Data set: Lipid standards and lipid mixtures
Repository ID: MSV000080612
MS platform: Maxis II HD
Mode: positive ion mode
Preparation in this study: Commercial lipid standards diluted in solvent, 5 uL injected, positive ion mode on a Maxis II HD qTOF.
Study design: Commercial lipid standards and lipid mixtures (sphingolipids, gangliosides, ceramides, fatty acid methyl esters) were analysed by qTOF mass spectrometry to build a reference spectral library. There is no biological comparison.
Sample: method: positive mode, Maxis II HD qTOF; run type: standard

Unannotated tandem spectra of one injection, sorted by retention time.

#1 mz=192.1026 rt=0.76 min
(192.1020,1.00)
(150.0932,0.45)
(134.0586,0.36)
(107.0719,0.22)
(106.0625,0.22)
(108.0794,0.20)
(149.0838,0.16)
(132.0842,0.08)
(140.9285,0.08)
(77.0389,0.07)
(105.0436,0.07)
(113.0232,0.06)
(135.0471,0.04)
(80.0441,0.03)
(132.8952,0.03)
(139.0595,0.03)
(181.0722,0.03)
(164.0721,0.02)

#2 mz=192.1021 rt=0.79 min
(192.1031,1.00)
(134.0595,0.27)
(150.0922,0.27)
(108.0789,0.26)
(107.0719,0.26)
(106.0663,0.11)
(149.0820,0.10)
(79.0525,0.06)
(181.0718,0.05)
(131.0773,0.04)
(178.0880,0.04)
(149.1025,0.04)
(92.0470,0.04)
(106.0355,0.03)
(105.0420,0.03)
(110.0610,0.03)
(149.0158,0.03)
(120.0788,0.03)

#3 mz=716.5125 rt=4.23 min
(302.3065,1.00)
(284.2957,0.54)
(303.3093,0.15)
(285.2990,0.10)
(254.2861,0.09)
(266.2860,0.04)
(95.0862,0.03)

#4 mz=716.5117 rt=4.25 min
(302.3063,1.00)
(284.2961,0.60)
(303.3110,0.13)
(285.2997,0.11)
(254.2844,0.10)
(266.2833,0.05)
(95.0859,0.02)

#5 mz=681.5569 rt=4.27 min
(264.2696,1.00)
(302.3066,0.20)
(380.2579,0.20)
(265.2733,0.17)
(284.2957,0.16)
(362.2472,0.06)
(247.2428,0.04)
(82.0642,0.04)
(254.2849,0.03)
(303.3088,0.03)
(381.2611,0.03)
(285.2994,0.03)

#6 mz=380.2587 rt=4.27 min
(264.2694,1.00)
(265.2725,0.12)
(82.0639,0.10)
(262.2539,0.04)
(96.0802,0.03)
(79.0534,0.02)
(93.0683,0.02)
(95.0728,0.02)

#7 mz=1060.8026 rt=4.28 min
(264.2696,1.00)
(380.2576,0.50)
(265.2725,0.17)
(381.2603,0.08)
(362.2477,0.07)
(759.5119,0.04)
(247.2425,0.03)

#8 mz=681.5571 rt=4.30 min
(264.2693,1.00)
(380.2583,0.23)
(302.3071,0.22)
(284.2955,0.17)
(265.2731,0.15)
(362.2475,0.08)
(247.2435,0.04)
(303.3088,0.04)
(381.2607,0.03)
(285.2995,0.02)
(254.2852,0.02)
(82.0638,0.02)
(282.2835,0.02)

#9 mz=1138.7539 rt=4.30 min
(264.2693,1.00)
(380.2577,0.49)
(265.2727,0.18)
(381.2610,0.09)
(759.5109,0.08)
(362.2466,0.07)
(247.2420,0.04)
(760.5128,0.02)

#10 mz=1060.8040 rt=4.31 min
(264.2694,1.00)
(380.2583,0.45)
(265.2726,0.17)
(381.2612,0.08)
(362.2455,0.06)
(759.5118,0.05)
(247.2429,0.04)

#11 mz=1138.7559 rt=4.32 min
(264.2699,1.00)
(380.2574,0.42)
(265.2737,0.17)
(381.2625,0.07)
(759.5066,0.07)
(362.2458,0.07)
(247.2434,0.04)

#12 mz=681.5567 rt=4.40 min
(264.2695,1.00)
(284.2953,0.36)
(302.3067,0.26)
(265.2722,0.18)
(380.2565,0.17)
(382.2738,0.08)
(266.2826,0.07)
(362.2474,0.07)
(82.0635,0.06)
(254.2856,0.05)
(247.2450,0.04)
(285.2995,0.03)
(95.0854,0.03)
(303.3087,0.02)
(381.2569,0.02)

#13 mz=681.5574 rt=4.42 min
(264.2694,1.00)
(284.2960,0.28)
(302.3067,0.24)
(380.2572,0.18)
(265.2728,0.16)
(266.2847,0.08)
(362.2471,0.06)
(382.2733,0.06)
(254.2864,0.05)
(82.0651,0.04)
(247.2430,0.04)
(381.2646,0.04)
(303.3081,0.03)
(95.0847,0.03)
(285.3030,0.03)
(93.0703,0.02)

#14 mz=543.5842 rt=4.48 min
(254.2846,1.00)
(272.2961,0.60)
(255.2897,0.11)
(273.2990,0.07)

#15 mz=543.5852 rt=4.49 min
(254.2849,1.00)
(272.2957,0.61)
(255.2882,0.13)
(273.2992,0.09)
(83.0842,0.04)

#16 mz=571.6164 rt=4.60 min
(268.3006,1.00)
(286.3123,0.72)
(269.3047,0.14)
(287.3130,0.09)
(97.1008,0.02)

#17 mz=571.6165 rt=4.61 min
(268.3005,1.00)
(286.3117,0.79)
(269.3027,0.20)
(287.3146,0.12)
(83.0846,0.03)

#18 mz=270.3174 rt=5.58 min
(270.3175,1.00)
(162.0174,0.07)
(157.1019,0.05)

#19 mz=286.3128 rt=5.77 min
(286.3139,1.00)
(268.2995,0.68)
(269.3055,0.14)
(158.9816,0.02)

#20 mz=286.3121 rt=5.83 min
(286.3138,1.00)
(268.3018,0.57)
(269.3064,0.05)
(177.1393,0.02)

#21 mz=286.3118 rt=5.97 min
(286.3152,1.00)
(268.3008,0.79)
(271.2534,0.04)

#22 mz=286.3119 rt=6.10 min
(286.3149,1.00)
(268.2974,0.56)
(83.0843,0.14)
(269.3031,0.12)
(268.2657,0.05)

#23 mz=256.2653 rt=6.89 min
(256.2654,1.00)
(111.1173,0.16)
(84.0798,0.13)

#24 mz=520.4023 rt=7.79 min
(520.4005,1.00)
(250.1439,0.71)
(191.1072,0.22)
(278.1401,0.19)
(149.0958,0.19)
(296.1486,0.17)
(408.2751,0.11)
(232.1333,0.10)
(121.1026,0.08)
(190.1211,0.07)
(209.1144,0.07)
(251.1494,0.06)
(208.1314,0.05)
(409.2787,0.04)
(131.0849,0.03)
(163.1132,0.03)
(250.0931,0.03)
(254.1376,0.03)

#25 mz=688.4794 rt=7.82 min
(688.4802,1.00)
(628.4543,0.14)
(516.3334,0.09)
(308.1491,0.07)
(576.3594,0.06)
(216.1397,0.06)
(234.1487,0.04)
(262.1472,0.03)
(517.3263,0.03)
(404.2068,0.03)
(290.1415,0.02)
(244.1316,0.02)
(251.0941,0.02)
(305.1779,0.02)
(629.4554,0.02)
(464.2283,0.02)
(174.1263,0.02)
(280.1555,0.02)

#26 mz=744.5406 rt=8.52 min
(744.5430,1.00)
(684.5239,0.16)
(572.3978,0.12)
(308.1499,0.08)
(460.2689,0.05)
(244.1340,0.05)
(216.1375,0.04)
(262.1446,0.04)
(632.4130,0.04)
(685.5280,0.04)
(348.1428,0.04)
(573.3996,0.03)
(305.1779,0.03)
(150.0894,0.02)
(633.4228,0.02)
(205.0833,0.02)
(234.1493,0.02)
(461.2729,0.02)

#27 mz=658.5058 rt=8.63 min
(658.5051,1.00)
(546.3783,0.14)
(434.2538,0.05)
(547.3838,0.04)
(416.2412,0.02)
(322.1325,0.02)
(225.0723,0.01)
(545.3671,0.01)
(153.0984,0.01)
(184.8883,0.01)
(297.1971,0.01)
(435.2523,0.01)
(538.1654,0.01)
(548.3840,0.01)
(179.0713,0.01)
(133.0610,0.01)
(371.7390,0.01)
(269.1068,0.01)

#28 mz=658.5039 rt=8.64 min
(658.5054,1.00)
(546.3773,0.14)
(434.2528,0.05)
(547.3839,0.04)
(304.1144,0.02)
(322.1287,0.02)
(226.0835,0.01)
(416.2388,0.01)
(545.3737,0.01)
(433.2413,0.01)
(435.2702,0.01)
(225.0689,0.01)
(133.0644,0.01)
(489.3187,0.01)
(181.0829,0.01)
(227.0908,0.01)
(388.2477,0.01)
(161.0443,0.01)

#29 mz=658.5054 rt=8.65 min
(658.5045,1.00)
(546.3792,0.15)
(434.2543,0.08)
(547.3809,0.02)
(322.1304,0.02)
(435.2690,0.01)
(416.2457,0.01)
(225.0810,0.01)
(227.0922,0.01)
(548.3739,0.01)
(656.0067,0.01)
(269.0960,0.01)
(546.2481,0.01)

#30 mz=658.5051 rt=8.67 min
(658.5057,1.00)
(546.3809,0.14)
(434.2536,0.06)
(547.3784,0.03)
(227.0905,0.02)
(435.2643,0.01)
(416.2542,0.01)
(546.2995,0.01)
(304.1193,0.01)
(322.1228,0.01)
(628.4373,0.01)
(251.0918,0.01)
(307.1824,0.01)
(137.0587,0.01)
(514.6099,0.01)
(471.8397,0.01)
(548.3754,0.01)
(153.0896,0.01)

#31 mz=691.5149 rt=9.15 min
(691.5162,1.00)
(579.3901,0.13)
(467.2617,0.04)
(580.3954,0.03)
(449.2763,0.01)
(411.2070,0.01)
(468.2618,0.01)
(625.4211,0.01)
(466.2306,0.01)
(577.3683,0.01)
(581.3981,0.01)
(579.3325,0.01)

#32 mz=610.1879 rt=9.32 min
(355.0707,1.00)
(285.0113,0.59)
(167.0559,0.49)
(299.0623,0.48)
(239.0961,0.46)
(91.0568,0.31)
(356.0717,0.28)
(418.9966,0.21)
(225.0441,0.19)
(415.0349,0.18)
(149.0444,0.17)
(281.0522,0.14)
(221.0848,0.12)
(300.0657,0.12)
(344.9783,0.11)
(400.9875,0.11)
(610.1833,0.11)
(266.9995,0.10)

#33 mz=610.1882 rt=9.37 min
(355.0717,1.00)
(285.0108,0.74)
(299.0609,0.55)
(239.0958,0.51)
(91.0575,0.37)
(167.0565,0.36)
(149.0444,0.34)
(356.0708,0.30)
(418.9948,0.23)
(300.0636,0.21)
(286.0073,0.19)
(283.0355,0.19)
(610.1899,0.18)
(267.0025,0.18)
(400.9934,0.14)
(281.0490,0.14)
(225.0483,0.14)
(420.0003,0.13)
